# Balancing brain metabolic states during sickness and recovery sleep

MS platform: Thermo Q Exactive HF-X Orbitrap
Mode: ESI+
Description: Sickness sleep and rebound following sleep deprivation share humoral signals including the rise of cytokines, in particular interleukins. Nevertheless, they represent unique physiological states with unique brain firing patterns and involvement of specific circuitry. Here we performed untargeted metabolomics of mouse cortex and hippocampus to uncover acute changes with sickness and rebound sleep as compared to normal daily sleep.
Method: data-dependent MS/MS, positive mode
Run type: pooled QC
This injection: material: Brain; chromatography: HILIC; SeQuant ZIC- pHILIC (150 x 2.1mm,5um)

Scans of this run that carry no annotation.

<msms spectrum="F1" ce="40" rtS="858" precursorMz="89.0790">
<mass_to_charge>89.0789 72.0443 71.0685 60.0445 72.0807</mass_to_charge>
<abundance>1000 693 83 78 60</abundance>
</msms>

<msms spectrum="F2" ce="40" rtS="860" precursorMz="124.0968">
<mass_to_charge>83.0604 107.0604</mass_to_charge>
<abundance>1000 290</abundance>
</msms>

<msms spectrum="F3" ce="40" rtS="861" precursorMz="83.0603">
<mass_to_charge>83.0602 55.0543 52.9026</mass_to_charge>
<abundance>1000 319 48</abundance>
</msms>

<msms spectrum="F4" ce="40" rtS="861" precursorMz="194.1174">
<mass_to_charge>176.9711 158.9606 98.9841 72.0807 123.0110</mass_to_charge>
<abundance>1000 489 160 58 25</abundance>
</msms>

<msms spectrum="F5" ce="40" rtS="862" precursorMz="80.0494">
<mass_to_charge>80.0493 80.0246</mass_to_charge>
<abundance>1000 14</abundance>
</msms>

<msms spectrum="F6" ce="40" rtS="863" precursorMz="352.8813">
<mass_to_charge>176.9711 158.9606 98.9841</mass_to_charge>
<abundance>1000 510 151</abundance>
</msms>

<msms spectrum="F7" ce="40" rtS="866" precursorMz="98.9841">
<mass_to_charge>98.9840 82.0285 71.0490 81.0699 80.9735</mass_to_charge>
<abundance>1000 31 21 12 11</abundance>
</msms>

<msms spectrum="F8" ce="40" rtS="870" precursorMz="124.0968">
<mass_to_charge>83.0601 107.0601 112.0391 59.9252</mass_to_charge>
<abundance>1000 352 152 119</abundance>
</msms>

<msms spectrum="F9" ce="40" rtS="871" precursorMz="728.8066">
<mass_to_charge>552.8470 176.9711 376.8919 158.9606 394.8914 98.9840 358.8828 340.8723 218.9274 198.9532 236.9373</mass_to_charge>
<abundance>1000 838 402 369 250 131 81 39 36 25 22</abundance>
</msms>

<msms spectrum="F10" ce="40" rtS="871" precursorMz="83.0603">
<mass_to_charge>83.0604 55.0543</mass_to_charge>
<abundance>1000 319</abundance>
</msms>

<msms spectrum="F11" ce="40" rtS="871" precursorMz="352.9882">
<mass_to_charge>176.9711 158.9606 98.9841</mass_to_charge>
<abundance>1000 529 151</abundance>
</msms>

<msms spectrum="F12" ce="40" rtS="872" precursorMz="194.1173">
<mass_to_charge>176.9712 158.9607 98.9841 72.0807 123.0105</mass_to_charge>
<abundance>1000 544 170 54 31</abundance>
</msms>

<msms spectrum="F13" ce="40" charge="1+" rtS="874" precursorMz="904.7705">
<mass_to_charge>552.8464 176.9711 376.8911 158.9606 394.8903 98.9840 358.8813 304.2855 218.9281 236.9380 412.9045</mass_to_charge>
<abundance>1000 850 321 302 187 102 60 31 26 22 22</abundance>
</msms>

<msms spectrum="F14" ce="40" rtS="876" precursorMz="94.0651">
<mass_to_charge>94.0651 57.8914</mass_to_charge>
<abundance>1000 12</abundance>
</msms>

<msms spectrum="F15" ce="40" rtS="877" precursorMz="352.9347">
<mass_to_charge>176.9711 158.9606 98.9841</mass_to_charge>
<abundance>1000 541 145</abundance>
</msms>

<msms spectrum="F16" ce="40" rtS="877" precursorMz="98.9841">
<mass_to_charge>98.9841 82.0287 71.0490 81.0698 79.0544</mass_to_charge>
<abundance>1000 27 22 16 13</abundance>
</msms>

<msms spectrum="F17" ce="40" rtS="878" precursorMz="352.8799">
<mass_to_charge>176.9713 158.9607 98.9841</mass_to_charge>
<abundance>1000 505 158</abundance>
</msms>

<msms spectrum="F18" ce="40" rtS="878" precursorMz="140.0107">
<mass_to_charge>116.9726 58.0477 125.8819 100.1243</mass_to_charge>
<abundance>1000 962 885 850</abundance>
</msms>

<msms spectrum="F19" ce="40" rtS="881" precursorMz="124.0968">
<mass_to_charge>83.0604 107.0608 94.0980 71.0590</mass_to_charge>
<abundance>1000 186 112 103</abundance>
</msms>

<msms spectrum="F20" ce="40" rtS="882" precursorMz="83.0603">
<mass_to_charge>83.0603 55.0544</mass_to_charge>
<abundance>1000 434</abundance>
</msms>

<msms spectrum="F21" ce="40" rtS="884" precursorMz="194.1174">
<mass_to_charge>176.9711 158.9606 98.9840 72.0807 123.0106</mass_to_charge>
<abundance>1000 536 165 53 31</abundance>
</msms>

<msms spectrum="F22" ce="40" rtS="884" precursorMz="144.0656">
<mass_to_charge>144.0674 98.0600 126.0558 70.0654 66.8960</mass_to_charge>
<abundance>1000 901 246 220 129</abundance>
</msms>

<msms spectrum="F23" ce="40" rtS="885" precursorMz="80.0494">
<mass_to_charge>80.0494 77.5154</mass_to_charge>
<abundance>1000 10</abundance>
</msms>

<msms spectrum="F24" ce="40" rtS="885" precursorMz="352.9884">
<mass_to_charge>176.9711 158.9606 98.9841</mass_to_charge>
<abundance>1000 618 170</abundance>
</msms>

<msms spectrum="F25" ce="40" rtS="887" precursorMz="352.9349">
<mass_to_charge>176.9712 158.9607 98.9841</mass_to_charge>
<abundance>1000 597 169</abundance>
</msms>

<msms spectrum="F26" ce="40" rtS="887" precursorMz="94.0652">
<mass_to_charge>94.0651 71.2895</mass_to_charge>
<abundance>1000 14</abundance>
</msms>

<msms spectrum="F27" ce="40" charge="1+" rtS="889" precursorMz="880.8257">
<mass_to_charge>176.9711 352.9348 158.9606 98.9839</mass_to_charge>
<abundance>1000 482 228 90</abundance>
</msms>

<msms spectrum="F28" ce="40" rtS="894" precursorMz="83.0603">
<mass_to_charge>83.0603 55.0544 74.9505</mass_to_charge>
<abundance>1000 292 50</abundance>
</msms>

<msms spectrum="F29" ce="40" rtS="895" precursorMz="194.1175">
<mass_to_charge>176.9712 158.9606 98.9841 72.0807 123.0111</mass_to_charge>
<abundance>1000 556 173 61 24</abundance>
</msms>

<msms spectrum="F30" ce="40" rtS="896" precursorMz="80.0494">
<mass_to_charge>80.0494 64.9975</mass_to_charge>
<abundance>1000 10</abundance>
</msms>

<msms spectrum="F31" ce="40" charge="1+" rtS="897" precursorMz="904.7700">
<mass_to_charge>552.8475 176.9712 376.8917 158.9607 394.8915 98.9840 227.2594 358.8811 412.9016</mass_to_charge>
<abundance>1000 755 330 246 210 96 43 41 30</abundance>
</msms>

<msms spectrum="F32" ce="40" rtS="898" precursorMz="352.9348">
<mass_to_charge>176.9711 158.9606 98.9841</mass_to_charge>
<abundance>1000 473 160</abundance>
</msms>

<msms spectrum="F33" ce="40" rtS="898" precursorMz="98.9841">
<mass_to_charge>98.9840 82.0284 71.0492 95.9846</mass_to_charge>
<abundance>1000 17 17 10</abundance>
</msms>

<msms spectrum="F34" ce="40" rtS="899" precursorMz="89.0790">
<mass_to_charge>89.0789 72.0444 60.0446 72.0808 71.0689</mass_to_charge>
<abundance>1000 644 66 58 55</abundance>
</msms>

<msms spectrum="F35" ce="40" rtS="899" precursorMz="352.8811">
<mass_to_charge>176.9712 158.9606 98.9841</mass_to_charge>
<abundance>1000 554 173</abundance>
</msms>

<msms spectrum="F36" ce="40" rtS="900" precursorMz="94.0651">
<mass_to_charge>94.0651 58.9044</mass_to_charge>
<abundance>1000 13</abundance>
</msms>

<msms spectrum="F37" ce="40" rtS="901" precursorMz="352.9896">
<mass_to_charge>176.9712 158.9606 98.9842</mass_to_charge>
<abundance>1000 574 178</abundance>
</msms>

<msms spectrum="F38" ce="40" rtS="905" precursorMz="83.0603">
<mass_to_charge>83.0602 55.0544 59.1991 58.3204</mass_to_charge>
<abundance>1000 341 45 41</abundance>
</msms>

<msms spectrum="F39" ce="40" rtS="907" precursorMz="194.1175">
<mass_to_charge>176.9711 158.9606 98.9841 72.0808 123.0108</mass_to_charge>
<abundance>1000 505 153 55 21</abundance>
</msms>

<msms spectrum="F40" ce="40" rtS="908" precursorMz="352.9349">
<mass_to_charge>176.9712 158.9606 98.9841</mass_to_charge>
<abundance>1000 493 147</abundance>
</msms>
